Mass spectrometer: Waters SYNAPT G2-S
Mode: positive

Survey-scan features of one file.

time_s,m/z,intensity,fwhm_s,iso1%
18,177.960,2.4e2,14,-
42,196.963,5.9e2,61,-
45,152.071,1.0e3,43,-
45,174.113,7.2e2,25,-
50,169.061,1.5e3,20,-
50,162.022,1.2e3,12,-
50,155.045,1.2e3,16,-
50,274.092,1.1e3,20,-
50,187.108,1.0e3,20,-
50,255.095,9.0e2,16,-
50,114.092,6.5e2,28,-
50,215.103,5.9e2,36,-
50,156.989,4.9e2,28,-
54,150.019,1.1e3,20,-
54,196.060,1.0e3,12,-
54,186.114,6.7e2,28,-
54,363.027,5.3e2,23,-
54,172.061,4.9e2,23,-
57,250.039,1.6e3,15,-
57,112.040,1.4e3,15,-
57,173.962,1.2e3,15,-
57,121.040,9.9e2,15,-
57,233.114,9.7e2,16,-
57,299.933,9.0e2,20,-
57,297.108,8.9e2,28,-
57,558.237,8.7e2,15,-
57,228.086,8.3e2,28,-
57,131.951,8.1e2,20,-
57,111.008,7.2e2,20,-
57,263.956,6.9e2,15,-
62,197.006,1.5e3,16,-
62,124.992,9.9e2,43,-
62,227.103,8.2e2,20,-
62,284.074,7.0e2,28,-
62,188.128,6.9e2,25,-
65,340.104,1.5e3,16,-
65,213.124,1.4e3,20,-
65,227.139,1.2e3,16,-
65,224.068,1.0e3,16,-
65,210.112,5.8e2,16,-
70,198.075,1.5e3,16,-
70,208.063,1.2e3,16,-
70,172.097,1.1e3,16,-
70,350.123,1.0e3,16,-
70,230.082,1.0e3,16,-
70,287.100,8.7e2,40,-
70,199.083,6.8e2,28,-
70,222.074,6.0e2,16,-
70,154.968,3.1e2,25,-
70,177.959,3.0e2,33,-
73,157.098,1.4e3,12,-
73,168.030,1.2e3,16,-
73,236.017,1.1e3,16,-
73,171.114,9.4e2,20,-
73,217.119,9.4e2,31,-
73,281.075,7.7e2,24,-
73,175.109,7.1e2,25,-
73,142.123,6.5e2,53,-
73,230.139,6.3e2,15,-
73,110.010,3.3e2,33,-
73,130.009,2.6e2,23,-
78,230.103,1.6e3,15,-
78,137.060,1.6e3,24,-
78,196.097,1.5e3,28,-
78,303.072,1.0e3,31,-
78,173.044,9.4e2,20,-
78,237.087,7.4e2,12,-
78,215.972,6.3e2,20,-
78,244.155,5.9e2,25,-
78,272.112,4.8e2,16,-
78,187.126,4.7e2,31,-
81,115.070,4.6e2,20,-
85,143.082,1.5e3,20,-
85,235.049,1.1e3,12,-
85,189.043,9.1e2,12,-
85,234.085,6.9e2,20,-
85,125.986,6.1e2,44,-
85,126.972,5.8e2,44,-
85,193.930,5.2e2,48,-
85,115.967,4.2e2,24,-
85,158.962,3.9e2,33,-
85,164.986,3.8e2,20,-
85,130.967,3.8e2,33,-
90,121.066,1.6e3,16,-
90,137.988,1.5e3,48,-
90,167.032,1.3e3,16,-
90,365.046,1.2e3,12,-
90,359.037,1.0e3,12,-
90,144.992,9.2e2,24,-
90,261.085,8.9e2,20,-
90,314.082,6.4e2,15,-
90,159.957,6.3e2,33,-
90,190.933,6.2e2,24,-
90,116.976,4.2e2,28,-
90,321.082,3.3e2,20,-
93,155.082,1.5e3,13,-
93,139.989,4.8e2,36,-
93,151.923,4.5e2,36,-
93,209.927,3.9e2,28,-
93,114.971,3.4e2,36,-
